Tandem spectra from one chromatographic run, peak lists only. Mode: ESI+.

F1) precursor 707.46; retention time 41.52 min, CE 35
595.48 999
689.44 47
613.58 44
521.47 42
609.28 28
539.53 27
577.39 21

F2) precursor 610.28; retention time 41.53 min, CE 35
448.28 999
397.25 892
398.22 305
449.27 231
577.33 196
195.08 159
436.11 144
365.26 106
368.20 103
578.37 96
236.28 70
366.23 48
434.14 36
592.29 35
437.26 35
174.21 34
369.20 28
224.22 23

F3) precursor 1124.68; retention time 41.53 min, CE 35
1066.63 999
1065.61 900
1106.63 257
1105.63 199
995.61 66
994.56 65
1096.71 38
1038.75 33
1095.75 32
1037.73 28
863.46 23
1062.74 22

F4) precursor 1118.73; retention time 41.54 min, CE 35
1008.90 999
535.46 961
667.50 540
666.70 512
1074.44 506
1082.19 493
1033.33 421
775.27 363
1089.57 287
893.40 259
956.73 207
802.48 207
765.30 202
877.22 157
601.49 115

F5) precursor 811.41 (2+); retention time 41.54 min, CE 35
736.99 999
680.12 658
736.29 406
788.19 216
1164.54 184
666.12 178
1165.60 163
722.66 130
793.65 95
680.85 93
723.59 88
788.96 84
1065.49 81
728.23 72
1221.67 71
1066.46 70
1222.60 69
1166.64 57

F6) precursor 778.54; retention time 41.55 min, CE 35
500.44 999
518.33 478
680.34 365
620.45 282
666.08 261
706.47 254
760.62 235
273.19 177
504.13 172
699.07 170
742.84 167
535.77 146
339.24 122
283.64 121
632.45 113
377.85 112
551.43 94
239.92 93

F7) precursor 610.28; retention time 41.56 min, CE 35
448.26 999
397.25 991
577.27 254
449.26 243
398.31 240
195.07 154
436.09 151
368.22 120
365.23 115
578.29 92
236.17 81
366.28 47
434.16 39
591.32 31
369.32 28
592.38 27
174.13 25
437.25 25

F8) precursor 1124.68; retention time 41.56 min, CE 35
1065.68 999
1066.64 901
1106.63 236
1105.65 217
995.63 68
994.60 65
1038.63 40
1095.67 37
1096.69 32
1037.70 30
863.54 20

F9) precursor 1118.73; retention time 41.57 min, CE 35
1091.63 999
679.01 571
676.96 390
908.65 338
962.73 228
621.48 218
909.79 218
1060.58 144
517.45 144
736.35 79

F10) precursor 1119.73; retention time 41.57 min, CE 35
1007.79 999
1085.90 868
1009.77 792
650.67 722
730.40 679
962.80 542
1089.23 477
445.06 415
1008.90 356
560.02 355
878.66 319
601.02 318
677.31 211
448.26 180
942.71 161
1102.04 144
897.47 139
894.67 112

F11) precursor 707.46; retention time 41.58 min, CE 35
595.45 999
689.38 45
613.63 43
521.42 43
539.41 32
609.27 29
577.48 28
559.51 24

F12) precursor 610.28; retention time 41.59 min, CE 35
397.26 999
448.16 937
398.26 251
449.21 235
577.24 215
436.09 139
195.07 128
368.21 117
365.21 115
578.31 93
236.15 73
366.33 53
434.26 32
224.23 28
369.30 28
437.24 27
174.07 27
592.35 25

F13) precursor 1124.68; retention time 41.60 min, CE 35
1066.65 999
1065.65 654
1106.63 268
1105.64 127
995.65 67
994.64 54
1096.69 43
1038.70 36
1095.64 24
864.60 20

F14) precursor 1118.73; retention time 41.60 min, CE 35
668.33 999
748.55 733
599.11 605
1074.83 581
920.01 512
910.46 410
1019.96 362
1100.12 209
524.12 162
1101.11 145
953.55 123
675.48 107
873.62 98

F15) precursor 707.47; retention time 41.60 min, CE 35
595.47 999
613.56 54
577.52 44
689.39 38
559.50 37
521.45 31
609.61 23
453.39 21
497.35 20

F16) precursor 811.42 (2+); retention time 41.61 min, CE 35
736.38 999
737.05 854
680.08 807
1164.61 240
788.48 225
722.59 225
1165.53 170
680.95 160
787.85 160
666.53 128
1065.56 120
1221.55 106
793.64 106
1222.59 92
665.80 89
801.74 76
727.72 73
1066.44 73

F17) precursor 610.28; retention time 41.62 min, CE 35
397.22 999
448.21 983
449.19 250
398.24 230
577.27 222
436.16 144
195.12 144
368.13 126
365.26 126
578.30 80
236.13 77
592.26 36
366.34 35
437.30 30
591.28 25
434.20 24
174.13 23
369.14 22

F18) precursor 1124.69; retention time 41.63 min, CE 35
1066.63 999
1065.64 783
1106.69 213
1105.77 200
995.61 71
994.60 61
1038.65 41
1096.70 30
1095.58 29
1037.68 28

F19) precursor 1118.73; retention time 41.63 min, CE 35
638.60 999
388.50 819
881.44 806
554.32 750
1080.59 438
1090.86 425
666.98 411
962.59 389
524.34 277
1092.25 257
972.72 242
984.47 209
794.64 197
812.56 169

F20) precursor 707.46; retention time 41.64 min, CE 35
595.42 999
613.58 62
609.53 31
521.49 26
689.45 24
577.63 22

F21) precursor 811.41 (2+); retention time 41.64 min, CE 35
736.62 999
680.14 493
737.44 199
788.11 193
1164.56 145
666.10 141
1165.55 140
680.98 103
722.72 102
793.23 80
788.95 76
1222.54 67
727.68 59
1065.55 59
794.05 57
1221.55 54
1066.55 46
1166.55 44

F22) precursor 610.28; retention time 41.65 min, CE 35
448.24 999
397.26 974
398.30 336
449.21 320
577.32 220
195.07 158
365.26 128
578.36 124
436.20 121
368.16 90
236.17 64
366.21 48
592.32 38
437.26 36
591.37 32
224.23 29
369.24 29
434.25 25

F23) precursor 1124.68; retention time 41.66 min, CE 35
1065.69 999
1066.64 827
1105.64 213
1106.60 206
994.56 68
995.73 58
1096.64 35
1037.59 32
1095.61 31
1038.68 29
863.53 23
864.47 22

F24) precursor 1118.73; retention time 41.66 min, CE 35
762.60 999
664.53 819
991.82 781
959.29 770
1023.90 715
489.55 640
1075.82 488
660.72 473
962.63 453
1061.02 442
895.71 420
985.86 311
833.81 278
1091.74 174
519.21 148

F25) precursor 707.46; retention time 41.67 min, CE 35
595.47 999
613.60 64
521.53 55
539.40 41
689.51 29
609.49 24

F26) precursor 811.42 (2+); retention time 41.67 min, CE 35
736.64 999
680.13 478
737.44 184
788.14 174
1164.54 144
722.66 132
666.10 117
1165.57 117
681.02 104
793.57 91
1065.50 69
728.09 63
1221.55 60
1066.55 57
1222.56 49
1166.69 45
801.74 43
789.02 42

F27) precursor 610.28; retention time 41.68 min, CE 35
397.28 999
448.21 979
449.21 251
577.31 225
398.26 219
195.08 147
365.25 118
368.20 113
436.23 113
578.32 101
236.16 84
366.20 45
592.24 41
434.33 28
224.29 26
348.20 26
369.31 25
437.25 25

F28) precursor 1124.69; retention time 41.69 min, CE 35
1065.63 999
1066.64 831
1105.68 217
1106.63 216
994.60 67
995.61 60
1096.62 37
1037.61 32
1095.67 31
1038.70 31
863.50 27

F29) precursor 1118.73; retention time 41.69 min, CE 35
681.34 999
778.93 842
1095.46 669
953.63 541
781.46 334
877.70 316
1043.78 201
948.48 185

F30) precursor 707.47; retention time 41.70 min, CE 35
595.51 999
613.53 64
539.39 41
689.52 30
577.54 30
521.41 28
609.31 25
675.46 22

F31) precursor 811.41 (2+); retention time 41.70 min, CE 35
736.64 999
680.13 521
737.43 184
788.56 168
1164.53 130
1165.57 121
722.63 115
666.07 108
793.64 74
787.80 70
681.03 62
1221.55 58
1065.47 55
1066.55 49
1222.58 40
1166.60 38
995.46 37
994.42 34

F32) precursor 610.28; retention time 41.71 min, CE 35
448.23 999
397.29 999
398.26 274
449.35 248
577.30 219
195.22 133
436.25 126
368.21 123
365.25 119
578.39 96
236.18 73
366.30 48
592.18 37
434.17 28
437.31 26
174.27 23
224.23 22
591.23 22

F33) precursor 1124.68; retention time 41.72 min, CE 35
1065.62 999
1066.61 912
1106.66 223
1105.67 219
994.54 76
995.62 59
1038.73 36
1037.67 35
1096.66 31
1095.66 31
863.54 25

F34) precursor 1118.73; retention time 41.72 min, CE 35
1100.67 999
405.22 972
1005.53 849
722.53 676
810.26 629
750.37 418
664.25 252
1008.31 215
588.82 104

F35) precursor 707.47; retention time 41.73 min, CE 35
595.46 999
613.55 62
577.49 34
521.43 30
609.51 22
689.30 21
559.51 20

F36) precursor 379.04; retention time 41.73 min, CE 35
310.98 999
310.00 345

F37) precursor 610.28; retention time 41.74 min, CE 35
448.24 999
397.26 982
449.32 240
398.36 233
577.28 231
195.12 133
436.23 116
365.23 104
368.16 95
578.30 89
236.17 77
366.20 41
437.29 33
592.33 29
174.09 28
591.47 27
224.21 23
369.14 21

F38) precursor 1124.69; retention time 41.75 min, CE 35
1066.61 999
1065.63 669
1106.64 267
1105.63 159
995.75 67
994.58 48
1038.60 42
1096.70 39
1095.64 24
864.44 21
1062.59 21

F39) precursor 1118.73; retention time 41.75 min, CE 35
568.46 999
1049.56 896
1092.26 823
948.47 769
719.42 745
1083.32 729
1074.58 470
780.67 419
1081.00 196
859.50 145

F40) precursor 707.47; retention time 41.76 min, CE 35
595.58 999
594.97 96
613.50 80
609.46 46
689.38 36
521.56 32
577.47 30
539.63 22
317.47 21

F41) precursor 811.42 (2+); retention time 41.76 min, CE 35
736.62 999
680.10 473
737.52 217
722.71 147
788.66 137
1164.54 124
1165.62 112
787.82 79
666.49 69
1065.47 69
1221.54 65
681.03 64
728.16 54
801.72 53
793.95 52
665.77 49
793.19 46
1222.53 43

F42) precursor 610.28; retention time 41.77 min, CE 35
448.23 999
397.28 963
398.28 280
449.20 276
577.31 236
436.22 140
195.12 139
368.24 102
365.27 101
578.28 98
236.13 74
366.23 54
592.21 34
369.23 30
174.14 30
437.19 29
224.22 25
434.20 25

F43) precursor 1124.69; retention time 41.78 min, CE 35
1066.63 999
1065.67 965
1106.62 261
1105.61 230
994.62 74
995.66 70
1038.61 53
1037.58 38
1095.55 36
1096.56 35
863.59 22

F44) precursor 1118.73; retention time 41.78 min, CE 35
1100.56 999
1008.67 610
1060.81 475
1074.39 450
1075.28 314
681.46 304
667.89 296
1089.39 282
624.44 260
1013.74 203
794.27 197
719.57 165
980.83 112

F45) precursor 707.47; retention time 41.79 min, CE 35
595.45 999
613.51 58
521.53 34
609.43 31

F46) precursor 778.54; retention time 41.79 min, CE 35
500.44 999
760.22 977
518.03 542
665.52 352
699.54 298
587.65 273
764.49 267
595.41 248
666.33 222
615.78 200
333.32 171
614.46 170
623.59 160
520.87 138
253.23 136
446.05 135
338.90 133
342.59 122

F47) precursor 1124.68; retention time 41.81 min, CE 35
1065.66 999
1066.63 869
1105.65 227
1106.64 214
994.55 68
995.64 60
1095.64 39
1038.66 38
1037.64 34
1096.62 28
863.49 24
864.48 23
898.55 22

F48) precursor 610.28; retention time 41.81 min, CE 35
448.21 999
397.25 956
449.25 331
398.26 314
577.31 197
436.05 143
195.10 124
368.13 119
578.26 113
365.22 108
236.23 74
366.21 53
437.16 41
174.15 38
369.31 37
434.26 30
592.26 27
591.38 22

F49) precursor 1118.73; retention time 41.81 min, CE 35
1035.81 999
794.31 916
1100.05 877
833.37 683
1088.68 683
357.33 676
492.50 523
730.57 505
499.45 467
1008.35 458
487.51 441
914.75 291
616.42 290
722.32 242

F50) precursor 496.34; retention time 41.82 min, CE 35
478.35 999
184.11 382

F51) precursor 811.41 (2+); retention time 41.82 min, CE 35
736.62 999
680.08 490
737.41 177
788.61 165
1164.53 162
722.67 141
666.08 136
1165.57 116
680.90 72
787.84 71
793.23 71
1065.50 70
1221.59 57
801.71 55
1222.59 55
728.20 46
1066.58 44
994.40 39

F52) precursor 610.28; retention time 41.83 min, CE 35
448.27 999
397.25 965
398.26 254
449.37 228
577.28 217
195.19 151
436.16 120
365.19 119
368.11 108
578.35 85
236.22 83
366.20 37
592.30 30
434.30 28
437.15 28
174.10 26
369.29 24
435.52 24

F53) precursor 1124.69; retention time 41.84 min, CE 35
1065.63 999
1066.64 861
1105.66 230
1106.64 205
994.53 66
995.62 63
1038.64 37
1096.60 31
1095.62 31
1037.62 27
863.48 23

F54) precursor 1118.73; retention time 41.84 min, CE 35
1091.49 999
1008.84 989
948.48 791
984.94 710
616.73 683
1005.08 450
412.50 401
687.65 400
1100.54 297
567.94 240
795.25 196
613.37 133

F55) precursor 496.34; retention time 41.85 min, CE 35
478.35 999
184.12 383

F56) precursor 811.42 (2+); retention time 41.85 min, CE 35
736.99 999
680.14 500
736.30 377
722.71 145
788.21 144
666.54 136
1164.53 134
1165.56 133
681.03 132
1065.58 70
789.00 68
728.10 64
1222.56 62
665.82 57
1166.64 56
1066.53 55
1221.60 49
793.22 46

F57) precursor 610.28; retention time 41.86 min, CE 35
448.22 999
397.30 982
449.24 381
398.30 364
577.21 208
195.18 154
436.10 144
578.22 126
365.30 121
368.24 102
236.19 72
366.23 67
437.23 45
592.35 41
434.16 41
369.23 30
591.32 29
336.18 24

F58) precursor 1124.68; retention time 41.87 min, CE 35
1066.61 999
1065.62 889
1106.61 272
1105.64 205
995.67 62
994.55 54
1038.61 42
1096.71 42
1037.64 33
1095.60 30
863.49 25

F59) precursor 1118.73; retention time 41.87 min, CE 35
928.69 999
485.95 895
668.51 874
598.31 762
607.46 638
741.92 486
1008.94 333
877.71 238

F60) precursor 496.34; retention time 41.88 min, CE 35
478.29 999
184.17 383

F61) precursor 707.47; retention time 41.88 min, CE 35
595.48 999
613.46 91
521.53 45
609.44 33
577.39 23
675.56 20

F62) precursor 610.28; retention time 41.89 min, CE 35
397.27 999
448.23 990
449.27 310
398.37 297
577.32 210
436.17 156
195.20 151
368.26 111
578.37 109
365.26 101
236.24 73
366.28 49
592.27 37
437.22 36
174.24 30
369.31 30
591.32 28
224.29 28

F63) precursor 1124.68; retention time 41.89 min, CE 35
1066.65 999
1065.63 906
1106.73 253
1105.67 212
995.69 76
994.57 63
1038.68 41
1096.74 40
1037.58 33
1095.59 33
863.45 30

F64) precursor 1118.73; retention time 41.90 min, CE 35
1008.67 999
1060.59 629
486.30 571
892.41 488
1091.70 419
1100.59 314
720.53 242
933.02 194

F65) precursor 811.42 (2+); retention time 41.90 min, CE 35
736.61 999
680.09 466
737.49 205
788.16 202
1164.51 152
1165.56 119
681.05 87
723.15 83
666.47 74
793.13 71
1065.41 61
1221.61 55
665.81 54
1222.57 53
801.73 52
794.01 46
994.43 45
728.15 44

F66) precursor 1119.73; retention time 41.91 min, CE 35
910.60 999
912.64 915
988.38 901
1092.00 692
1092.66 671
833.39 599
958.29 587
347.59 563
834.50 515
453.32 410
531.15 345
449.11 342
1087.12 263
655.26 225
541.58 157
972.01 130

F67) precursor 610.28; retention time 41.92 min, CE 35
448.24 999
397.28 989
398.33 267
449.24 259
577.30 225
195.12 148
368.15 128
365.28 126
436.11 124
578.38 89
236.13 70
366.30 48
592.18 31
174.16 28
434.17 28
437.25 27
224.29 24
369.25 22

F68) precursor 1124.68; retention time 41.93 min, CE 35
1065.69 999
1066.63 894
1105.68 230
1106.64 226
994.58 66
995.62 65
1038.69 41
1095.67 39
1037.71 36
1096.66 34
863.45 27

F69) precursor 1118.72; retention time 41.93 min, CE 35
732.76 999
486.10 500
962.19 461
910.50 427
1090.23 414
1099.94 369
957.44 342
1100.95 342
738.65 269
1008.58 256

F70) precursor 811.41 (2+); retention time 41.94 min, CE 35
737.01 999
736.35 741
680.11 681
1164.54 279
788.54 216
666.11 170
1165.58 157
723.12 139
787.86 131
1065.46 129
680.97 125
722.38 108
793.09 104
1222.54 90
1066.49 84
1221.57 79
801.68 72
793.86 60

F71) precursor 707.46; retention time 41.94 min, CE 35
595.56 999
613.57 48
521.40 40
689.32 37
539.43 32
675.56 26
577.49 26

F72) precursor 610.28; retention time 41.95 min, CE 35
397.26 999
448.24 993
398.23 325
449.21 317
577.25 222
436.10 169
195.11 146
365.26 128
368.17 114
578.33 104
236.17 95
366.24 51
437.25 46
591.50 32
434.25 29
592.28 27
174.09 26
348.16 26

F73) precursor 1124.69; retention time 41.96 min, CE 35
1066.58 999
1065.67 618
1106.61 251
1105.66 138
995.59 65
994.61 53
1096.72 39
1038.58 39
1037.61 23
1095.55 22
864.56 22
863.55 22

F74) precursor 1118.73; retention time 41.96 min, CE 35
1091.64 999
798.48 436
974.25 436
1008.44 336
485.33 283
779.49 283
638.36 228
1090.63 225
486.17 163
1063.84 129
703.55 110
567.28 95
602.21 89
587.44 78

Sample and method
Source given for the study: Brassica oleracea var. capitata
Mass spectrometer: LTQ-FT (Thermo Fisher Scientific)
Sample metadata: organism: Brassica oleracea var. capitata; treatment: 0t compost; cultivar: YR Seisyun
Project: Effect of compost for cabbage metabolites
